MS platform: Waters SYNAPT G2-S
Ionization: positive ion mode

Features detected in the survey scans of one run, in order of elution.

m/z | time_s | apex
467.189 | 366 | 2.2e3
165.071 | 366 | 1.5e3
377.194 | 366 | 1.0e3
471.219 | 369 | 2.7e3
365.232 | 369 | 2.4e3
317.211 | 369 | 2.2e3
499.214 | 369 | 1.5e3
175.112 | 374 | 3.3e3
161.097 | 374 | 3.1e3
217.032 | 374 | 3.0e3
221.154 | 374 | 2.5e3
221.117 | 374 | 1.7e3
409.219 | 374 | 1.7e3
309.168 | 374 | 1.3e3
447.162 | 374 | 1.3e3
163.112 | 378 | 2.6e3
319.163 | 378 | 2.5e3
194.118 | 378 | 2.0e3
429.172 | 378 | 1.6e3
309.132 | 378 | 1.5e3
393.190 | 378 | 1.1e3
382.258 | 381 | 3.3e3
245.154 | 381 | 2.7e3
171.117 | 381 | 2.6e3
323.184 | 381 | 2.4e3
213.165 | 381 | 2.2e3
395.240 | 381 | 1.8e3
325.199 | 381 | 1.8e3
109.102 | 381 | 1.7e3
203.143 | 381 | 1.6e3
197.133 | 381 | 1.5e3
239.163 | 381 | 1.4e3
360.185 | 381 | 1.4e3
175.149 | 381 | 1.4e3
185.133 | 381 | 1.3e3
527.246 | 381 | 1.3e3
279.157 | 386 | 3.4e3
476.191 | 386 | 3.0e3
341.156 | 386 | 2.7e3
305.186 | 386 | 2.2e3
303.120 | 386 | 2.0e3
307.153 | 386 | 1.1e3
509.235 | 386 | 6.3e2
351.180 | 390 | 3.0e3
247.170 | 390 | 2.7e3
273.185 | 390 | 2.7e3
305.173 | 390 | 2.7e3
237.148 | 390 | 2.6e3
249.111 | 390 | 2.2e3
229.158 | 390 | 2.2e3
232.997 | 390 | 1.5e3
339.178 | 390 | 1.4e3
463.194 | 390 | 1.2e3
265.142 | 395 | 3.3e3
427.195 | 395 | 2.7e3
316.158 | 395 | 2.7e3
391.208 | 395 | 2.6e3
107.086 | 395 | 2.3e3
277.217 | 395 | 2.2e3
449.178 | 395 | 2.2e3
333.168 | 395 | 1.4e3
275.200 | 395 | 1.4e3
454.211 | 395 | 8.0e2
483.219 | 398 | 3.4e3
411.199 | 398 | 2.9e3
437.178 | 398 | 2.4e3
249.148 | 398 | 2.2e3
263.163 | 398 | 2.0e3
353.194 | 398 | 1.9e3
553.261 | 398 | 1.6e3
349.163 | 398 | 1.6e3
249.185 | 398 | 1.2e3
261.148 | 398 | 1.2e3
317.137 | 403 | 2.7e3
133.065 | 403 | 2.4e3
189.164 | 403 | 1.9e3
307.189 | 403 | 1.5e3
277.178 | 403 | 1.4e3
351.215 | 403 | 1.0e3
235.169 | 407 | 2.4e3
147.117 | 407 | 2.2e3
241.196 | 407 | 2.1e3
173.133 | 407 | 1.8e3
360.216 | 407 | 1.8e3
247.132 | 407 | 1.7e3
589.298 | 407 | 1.6e3
467.188 | 407 | 1.3e3
303.157 | 407 | 1.2e3
227.179 | 407 | 1.2e3
487.228 | 410 | 2.9e3
465.208 | 410 | 2.9e3
215.105 | 410 | 2.8e3
137.133 | 410 | 2.2e3
393.224 | 410 | 1.7e3
217.122 | 410 | 1.6e3
455.224 | 410 | 1.4e3
149.133 | 410 | 1.4e3
203.107 | 410 | 1.4e3
521.271 | 410 | 1.2e3
379.210 | 410 | 1.0e3
303.231 | 410 | 8.3e2
283.242 | 415 | 2.1e3
265.179 | 415 | 1.9e3
353.230 | 415 | 1.5e3
367.172 | 415 | 1.4e3
537.264 | 415 | 1.4e3
377.229 | 415 | 1.3e3
425.214 | 415 | 1.3e3
317.212 | 415 | 8.5e2
375.215 | 415 | 8.5e2
373.198 | 415 | 7.0e2
193.122 | 419 | 2.5e3
344.188 | 419 | 2.4e3
365.194 | 419 | 1.3e3
333.204 | 419 | 7.9e2
201.956 | 419 | 6.9e2
523.251 | 424 | 2.9e3
203.180 | 424 | 2.2e3
233.154 | 424 | 2.0e3
215.180 | 424 | 1.7e3
361.199 | 424 | 8.9e2
389.269 | 427 | 3.1e3
207.138 | 427 | 2.6e3
245.086 | 427 | 2.1e3
163.149 | 427 | 2.0e3
369.186 | 427 | 1.3e3
379.246 | 427 | 1.3e3
331.190 | 427 | 1.2e3
395.203 | 427 | 7.0e2
172.976 | 432 | 2.7e3
273.148 | 432 | 2.2e3
439.090 | 432 | 1.9e3
203.144 | 432 | 1.9e3
285.147 | 432 | 1.2e3
141.019 | 432 | 9.3e2
371.183 | 432 | 9.3e2
321.258 | 432 | 6.7e2
337.236 | 432 | 6.0e2
339.268 | 436 | 1.7e3
533.310 | 436 | 1.4e3
491.224 | 436 | 3.4e2
495.256 | 439 | 7.8e2
410.290 | 444 | 2.2e3
315.171 | 444 | 1.9e3
271.188 | 444 | 1.7e3
469.241 | 444 | 1.3e3
319.189 | 444 | 1.0e3
383.330 | 444 | 9.4e2
363.251 | 444 | 7.3e2
527.319 | 444 | 4.4e2
347.221 | 447 | 6.9e2
281.173 | 447 | 5.4e2
158.963 | 447 | 2.8e2
405.224 | 452 | 3.4e3
281.187 | 452 | 8.3e2
319.227 | 452 | 4.7e2
141.960 | 452 | 2.5e2
493.277 | 456 | 2.8e3
537.301 | 456 | 1.6e3
323.183 | 456 | 1.3e3
276.165 | 456 | 3.0e2
335.219 | 460 | 2.6e3
357.203 | 460 | 1.1e3
289.178 | 460 | 7.1e2
181.072 | 460 | 6.5e2
153.066 | 460 | 3.0e2
339.213 | 460 | 2.8e2
389.230 | 460 | 1.6e2
350.254 | 464 | 2.3e3
491.260 | 464 | 8.7e2
317.136 | 464 | 8.4e2
535.287 | 464 | 7.8e2
371.163 | 464 | 4.7e2
343.186 | 464 | 3.6e2
321.242 | 464 | 2.2e2
323.147 | 467 | 2.0e3
443.201 | 467 | 5.7e2
219.176 | 467 | 4.2e2
281.077 | 467 | 3.8e2
293.169 | 467 | 3.6e2
100.958 | 472 | 2.3e3
259.168 | 472 | 5.8e2
282.219 | 472 | 4.6e2
143.960 | 472 | 4.3e2
112.967 | 472 | 4.2e2
263.159 | 472 | 4.1e2
305.208 | 472 | 2.0e2
172.154 | 472 | 1.9e2
329.209 | 475 | 1.2e3
311.219 | 475 | 3.8e2
293.209 | 480 | 8.4e2
193.133 | 480 | 4.3e2
280.097 | 480 | 4.1e2
230.140 | 480 | 2.9e2
331.227 | 480 | 2.5e2
285.132 | 480 | 1.6e2
161.133 | 484 | 3.2e3
345.204 | 484 | 1.5e3
119.087 | 484 | 1.3e3
245.151 | 484 | 4.3e2
247.167 | 484 | 2.7e2
351.214 | 488 | 8.9e2
279.195 | 488 | 2.6e2
167.990 | 488 | 2.4e2
375.215 | 492 | 1.7e3
311.258 | 492 | 1.1e3
367.246 | 492 | 1.0e3
414.267 | 492 | 5.2e2
148.089 | 492 | 2.7e2
137.965 | 492 | 1.9e2
162.103 | 492 | 1.8e2
249.184 | 495 | 1.8e3
140.996 | 495 | 5.1e2
145.955 | 495 | 2.7e2
250.184 | 495 | 2.7e2
141.984 | 500 | 1.8e3
271.188 | 500 | 1.3e3
286.311 | 500 | 1.2e3
436.346 | 500 | 7.8e2
117.960 | 500 | 7.4e2
620.294 | 500 | 6.4e2
273.183 | 500 | 3.7e2
303.193 | 500 | 3.2e2
148.113 | 500 | 2.6e2
365.232 | 500 | 1.9e2
123.117 | 500 | 1.6e2
321.203 | 503 | 9.9e2
304.302 | 503 | 7.9e2
724.419 | 503 | 7.8e2
385.180 | 503 | 7.2e2
702.910 | 503 | 6.0e2
327.192 | 503 | 4.9e2
178.122 | 503 | 2.8e2
325.274 | 508 | 1.3e3
243.136 | 508 | 7.3e2
305.210 | 508 | 2.1e2
263.198 | 511 | 2.7e3
124.965 | 511 | 1.7e3
132.057 | 511 | 4.6e2
287.200 | 511 | 3.7e2
295.224 | 511 | 3.3e2
383.306 | 511 | 2.8e2
115.965 | 516 | 1.9e3
282.279 | 516 | 1.1e3
100.511 | 516 | 7.3e2
377.208 | 516 | 7.2e2
245.098 | 516 | 2.8e2
430.388 | 520 | 1.1e3
379.245 | 520 | 7.4e2
315.181 | 520 | 3.2e2
269.209 | 523 | 3.3e3
149.024 | 523 | 2.7e3
473.308 | 523 | 1.4e3
279.193 | 523 | 8.1e2
126.961 | 523 | 6.4e2
561.358 | 523 | 6.3e2
102.955 | 523 | 5.0e2
383.184 | 523 | 5.0e2
215.891 | 523 | 3.0e2
277.214 | 528 | 2.0e3
165.993 | 528 | 4.8e2
218.108 | 528 | 2.4e2
625.355 | 531 | 2.8e3
165.991 | 531 | 6.2e2
349.235 | 531 | 4.0e2
551.326 | 536 | 2.2e3
140.992 | 536 | 3.7e2
327.251 | 544 | 3.3e3
283.224 | 544 | 3.2e3
291.230 | 544 | 1.6e3
523.303 | 544 | 9.4e2
678.479 | 544 | 6.6e2
751.519 | 544 | 4.9e2
104.071 | 544 | 3.3e2
177.113 | 544 | 2.6e2
619.437 | 548 | 1.6e3
550.430 | 548 | 1.6e3
347.199 | 548 | 6.5e2
282.279 | 551 | 2.9e3
366.240 | 551 | 2.1e3
311.220 | 551 | 1.7e3
575.411 | 551 | 8.5e2
174.091 | 551 | 4.8e2
265.253 | 551 | 4.7e2
228.233 | 556 | 2.9e3
399.214 | 556 | 1.3e3
307.224 | 556 | 8.1e2
321.239 | 556 | 7.0e2
345.239 | 556 | 6.6e2
400.219 | 556 | 6.0e2
415.189 | 556 | 4.4e2
517.370 | 560 | 3.4e3
677.482 | 560 | 1.8e3
473.345 | 560 | 1.5e3
305.245 | 560 | 1.2e3
531.383 | 560 | 1.0e3
445.293 | 560 | 9.5e2
467.306 | 560 | 9.2e2
178.123 | 560 | 5.5e2
242.847 | 560 | 4.4e2
487.327 | 560 | 3.6e2
187.144 | 560 | 2.6e2
447.271 | 565 | 3.2e3
385.292 | 565 | 2.6e3
491.297 | 565 | 2.5e3
429.318 | 565 | 1.9e3
187.126 | 565 | 1.3e3
557.095 | 565 | 1.2e3
536.162 | 565 | 1.1e3
779.549 | 565 | 9.9e2
622.471 | 565 | 9.3e2
518.341 | 565 | 5.0e2
413.230 | 565 | 4.5e2
430.244 | 565 | 4.1e2
231.120 | 565 | 4.1e2
160.098 | 565 | 3.6e2
333.334 | 565 | 3.3e2
346.788 | 565 | 2.1e2
489.319 | 568 | 1.1e3
282.222 | 568 | 1.1e3
236.168 | 568 | 8.2e2
220.112 | 568 | 7.5e2
166.099 | 568 | 5.7e2
152.023 | 568 | 4.7e2
329.208 | 568 | 4.6e2
293.172 | 568 | 4.4e2
267.097 | 568 | 4.1e2
373.232 | 573 | 2.2e3
735.523 | 573 | 2.0e3
351.249 | 573 | 7.7e2
230.142 | 573 | 6.8e2
531.390 | 573 | 6.8e2
443.220 | 573 | 6.5e2
289.157 | 573 | 6.1e2
236.998 | 573 | 6.0e2
664.517 | 573 | 5.7e2
191.130 | 573 | 4.2e2
339.158 | 573 | 4.2e2
258.822 | 573 | 3.9e2
338.342 | 573 | 3.7e2
338.108 | 573 | 3.5e2
445.169 | 573 | 2.7e2
371.256 | 576 | 2.0e3
301.075 | 576 | 1.8e3
427.244 | 576 | 1.2e3
469.314 | 576 | 9.8e2
216.837 | 576 | 9.1e2
343.221 | 576 | 8.3e2
663.466 | 576 | 7.9e2
595.345 | 576 | 5.5e2
691.504 | 576 | 5.2e2
399.252 | 576 | 4.3e2
449.199 | 576 | 4.1e2
132.079 | 576 | 3.9e2
277.104 | 576 | 3.2e2
430.322 | 576 | 2.9e2
143.959 | 576 | 2.2e2
487.360 | 580 | 3.0e3
282.280 | 580 | 2.3e3
425.286 | 580 | 1.4e3
114.067 | 580 | 1.2e3
377.325 | 580 | 8.9e2
231.122 | 580 | 6.0e2
459.310 | 580 | 5.6e2
114.092 | 580 | 5.6e2
559.417 | 580 | 5.2e2
153.067 | 580 | 5.0e2
137.071 | 580 | 4.5e2
136.049 | 580 | 4.2e2
489.194 | 580 | 4.2e2
413.288 | 580 | 3.9e2
151.098 | 580 | 3.8e2
241.178 | 580 | 3.4e2
164.931 | 580 | 3.3e2
327.252 | 580 | 3.2e2
184.889 | 585 | 2.6e3
343.131 | 585 | 1.8e3
166.085 | 585 | 1.2e3
224.030 | 585 | 8.7e2
705.512 | 585 | 7.4e2
359.106 | 585 | 7.3e2
383.274 | 585 | 7.1e2
471.328 | 585 | 7.1e2
515.392 | 585 | 6.7e2
185.889 | 585 | 4.4e2
151.087 | 585 | 4.3e2
251.101 | 585 | 4.2e2
230.137 | 585 | 3.6e2
122.072 | 585 | 2.5e2
141.067 | 585 | 2.2e2
311.126 | 588 | 3.3e3
250.178 | 588 | 2.7e3
200.863 | 588 | 1.6e3
405.173 | 588 | 8.6e2
350.256 | 588 | 5.7e2
427.302 | 588 | 5.6e2
145.106 | 588 | 4.7e2
259.115 | 588 | 4.6e2
481.312 | 588 | 4.2e2
388.394 | 588 | 4.0e2
